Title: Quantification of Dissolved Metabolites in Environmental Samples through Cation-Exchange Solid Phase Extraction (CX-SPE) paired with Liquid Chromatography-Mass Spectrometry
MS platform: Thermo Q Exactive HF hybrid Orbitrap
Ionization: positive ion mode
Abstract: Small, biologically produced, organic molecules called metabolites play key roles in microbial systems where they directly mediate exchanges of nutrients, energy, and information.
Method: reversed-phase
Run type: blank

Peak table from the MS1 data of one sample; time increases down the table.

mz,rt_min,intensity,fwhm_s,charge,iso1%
169.122,1.28,1.3e5,5,-,-
197.100,1.28,1.0e5,2,-,-
130.086,1.29,3.8e5,5,-,-
203.059,1.29,5.4e5,3,-,-
282.170,1.29,4.4e5,8,-,-
244.086,1.29,4.2e5,3,-,-
221.070,1.29,2.3e5,3,-,-
129.062,1.29,1.9e5,3,-,-
151.112,1.29,1.8e5,3,-,-
219.032,1.29,1.8e5,3,-,-
155.107,1.29,1.3e5,11,-,-
120.057,1.29,1.2e5,3,-,-
250.054,1.29,1.0e5,3,-,-
218.081,1.29,8.9e4,7,-,-
206.085,1.29,8.6e4,3,-,-
139.050,1.30,3.9e5,3,-,-
140.034,1.30,2.8e5,5,-,-
107.086,1.30,2.7e5,4,-,-
304.006,1.30,2.2e5,3,-,-
140.570,1.30,1.3e5,3,-,-
260.095,1.30,1.3e5,4,-,-
137.057,1.30,1.2e5,3,-,-
345.033,1.30,1.2e5,3,-,-
110.522,1.30,1.0e5,7,-,-
322.017,1.30,1.0e5,3,-,-
106.066,1.30,4.1e5,3,-,-
240.123,1.30,2.7e5,4,-,-
195.115,1.30,2.0e5,3,-,-
183.099,1.30,1.5e5,3,-,-
226.180,1.30,1.4e5,3,-,-
173.137,1.30,1.1e5,3,-,-
125.096,1.31,3.9e5,3,-,-
216.096,1.31,3.4e5,31,-,-
115.087,1.31,3.7e5,3,-,-
180.138,1.31,1.4e5,3,-,-
153.055,1.31,1.1e5,37,-,-
99.045,1.32,3.0e5,3,-,-
430.027,1.32,2.3e5,5,-,-
574.027,1.32,1.8e5,3,1,34
491.973,1.32,1.2e5,3,-,-
99.014,1.32,9.7e4,4,-,-
548.972,1.32,9.6e4,3,-,-
139.052,1.32,8.9e4,1,-,-
232.064,1.32,8.5e4,3,-,-
533.000,1.32,3.2e5,3,1,25
252.196,1.32,2.0e5,3,-,-
133.086,1.32,1.1e5,3,-,-
277.105,1.32,9.3e4,2,-,-
201.110,1.32,8.5e4,2,-,-
222.495,1.33,9.2e4,3,-,-
209.139,1.34,2.3e5,3,-,-
110.522,1.34,1.4e5,2,-,-
231.120,1.34,1.2e5,2,-,-
289.093,1.34,1.2e5,3,-,-
282.206,1.34,8.3e4,5,-,-
316.197,1.34,3.4e5,4,-,-
298.186,1.34,3.3e5,3,-,-
170.081,1.34,2.4e5,4,-,-
253.128,1.34,2.3e5,3,-,-
254.196,1.34,1.4e5,3,-,-
275.110,1.34,1.2e5,3,-,-
278.175,1.34,1.1e5,4,-,-
208.028,1.34,1.0e5,2,-,-
134.064,1.35,1.1e5,3,-,-
258.080,1.35,5.5e5,3,1,12
127.076,1.35,2.6e5,5,-,-
270.155,1.35,2.4e5,3,-,-
109.065,1.35,1.4e5,10,-,-
223.108,1.36,1.5e5,6,-,-
298.006,1.36,5.2e5,3,-,-
266.175,1.36,4.3e5,4,1,16
312.012,1.36,4.0e5,3,-,-
316.016,1.36,4.0e5,3,-,-
367.027,1.36,3.3e5,3,-,-
250.180,1.36,2.8e5,3,-,-
218.048,1.36,2.7e5,3,-,-
150.085,1.36,2.5e5,3,-,-
326.001,1.36,2.4e5,3,-,-
327.039,1.36,2.2e5,3,-,-
239.103,1.36,2.1e5,3,-,-
432.042,1.36,2.0e5,4,-,-
235.075,1.36,1.7e5,3,-,-
513.009,1.36,1.7e5,3,-,-
480.010,1.36,1.7e5,2,-,-
304.023,1.36,1.5e5,3,-,-
344.011,1.36,1.4e5,3,-,-
394.989,1.36,1.3e5,4,-,-
272.095,1.36,1.3e5,2,-,-
466.021,1.36,8.9e4,2,-,-
381.992,1.36,8.7e4,3,-,-
312.970,1.36,8.2e4,2,-,-
162.055,1.37,5.7e5,3,-,-
267.134,1.37,5.1e5,3,1,14
183.102,1.37,2.5e5,3,-,-
305.044,1.37,2.4e5,3,-,-
435.089,1.37,2.4e5,2,-,-
332.998,1.37,2.1e5,4,-,-
279.995,1.37,2.0e5,3,-,-
378.021,1.37,2.0e5,3,-,-
204.065,1.37,1.8e5,3,-,-
242.094,1.37,1.7e5,3,-,-
452.116,1.37,1.7e5,2,-,-
138.091,1.37,1.7e5,10,-,-
336.181,1.37,1.6e5,2,-,-
340.965,1.37,1.5e5,4,-,-
353.997,1.37,1.5e5,3,-,-
673.051,1.37,1.1e5,2,-,-
346.071,1.37,1.1e5,3,-,-
344.228,1.37,1.1e5,5,-,-
323.055,1.37,9.6e4,3,-,-
300.508,1.37,9.3e4,2,-,-
440.045,1.37,9.0e4,2,-,-
538.063,1.37,9.0e4,2,-,-
185.130,1.37,8.8e4,2,-,-
501.992,1.37,8.4e4,2,-,-
116.017,1.37,4.0e5,3,-,-
244.986,1.37,1.6e5,4,-,-
309.217,1.37,1.3e5,3,-,-
160.097,1.37,1.3e5,4,-,-
493.078,1.37,9.9e4,4,-,-
223.004,1.37,8.2e4,2,-,-
139.075,1.38,1.7e5,6,-,-
330.022,1.38,1.5e5,3,-,-
340.036,1.38,1.4e5,3,-,-
252.144,1.38,1.4e5,3,-,-
135.055,1.38,1.3e5,3,-,-
157.086,1.38,1.2e5,4,-,-
288.127,1.38,1.1e5,5,-,-
225.132,1.38,8.4e4,11,-,-
164.071,1.38,2.1e5,3,-,-
110.522,1.38,1.6e5,2,-,-
145.016,1.38,1.6e5,3,-,-
111.068,1.38,1.3e5,5,-,-
109.089,1.39,2.5e5,4,-,-
148.073,1.39,1.9e5,5,-,-
94.066,1.39,3.6e5,7,-,-
240.159,1.39,3.2e5,5,1,16
97.040,1.39,2.8e5,3,-,-
253.064,1.39,1.7e5,3,-,-
444.042,1.39,1.2e5,3,-,-
300.181,1.39,1.0e5,10,-,-
256.191,1.39,9.1e4,3,-,-
310.165,1.39,8.9e4,12,-,-
113.060,1.40,4.1e5,5,-,-
127.089,1.40,1.7e5,4,-,-
228.160,1.40,4.4e5,6,1,20
200.165,1.40,3.9e5,7,-,-
137.060,1.40,1.6e5,8,-,-
110.522,1.40,1.4e5,2,-,-
237.124,1.40,8.7e4,5,-,-
182.154,1.41,5.3e5,6,-,-
112.076,1.41,3.1e5,3,-,-
229.155,1.41,9.9e4,11,-,-
173.081,1.41,9.2e4,4,-,-
186.113,1.41,3.9e5,3,-,-
121.101,1.41,2.2e5,3,-,-
143.070,1.41,1.6e5,5,-,-
149.060,1.41,1.6e5,4,-,-
129.055,1.41,1.2e5,5,-,-
179.107,1.41,1.1e5,3,-,-
196.060,1.41,1.1e5,4,-,-
178.050,1.41,9.8e4,4,-,-
219.113,1.41,9.2e4,3,-,-
134.036,1.41,9.1e4,3,-,-
270.170,1.42,1.9e5,8,-,-
168.102,1.42,1.7e5,3,-,-
127.039,1.42,1.6e5,3,-,-
226.039,1.42,1.2e5,3,-,-
197.941,1.42,1.1e5,2,-,-
254.102,1.42,1.1e5,3,-,-
446.058,1.42,1.0e5,3,-,-
327.032,1.42,9.8e4,3,-,-
368.059,1.42,8.4e4,2,-,-
138.055,1.43,2.3e5,7,-,-
195.113,1.43,2.3e5,3,-,-
410.000,1.43,1.7e5,3,-,-
391.038,1.43,1.3e5,3,-,-
179.081,1.43,1.1e5,3,-,-
239.176,1.44,3.2e5,3,-,-
155.045,1.44,1.9e5,3,-,-
294.206,1.44,1.4e5,4,-,-
350.012,1.44,1.4e5,3,-,-
174.091,1.44,8.6e4,3,-,-
365.985,1.44,8.2e4,2,-,-
192.102,1.44,3.5e5,4,-,-
310.201,1.44,1.3e5,9,-,-
99.014,1.44,1.1e5,7,-,-
244.100,1.45,2.0e5,3,-,-
194.081,1.45,1.6e5,4,-,-
227.074,1.45,1.5e5,3,-,-
294.170,1.45,1.2e5,25,-,-
236.165,1.46,4.8e5,5,1,15
160.133,1.46,2.3e5,3,-,-
136.051,1.46,1.9e5,3,-,-
224.092,1.46,1.2e5,7,-,-
225.094,1.46,1.1e5,6,-,-
124.076,1.47,3.0e5,6,-,-
197.117,1.47,9.8e4,3,-,-
252.196,1.48,3.8e5,3,1,16
110.522,1.48,1.3e5,5,-,-
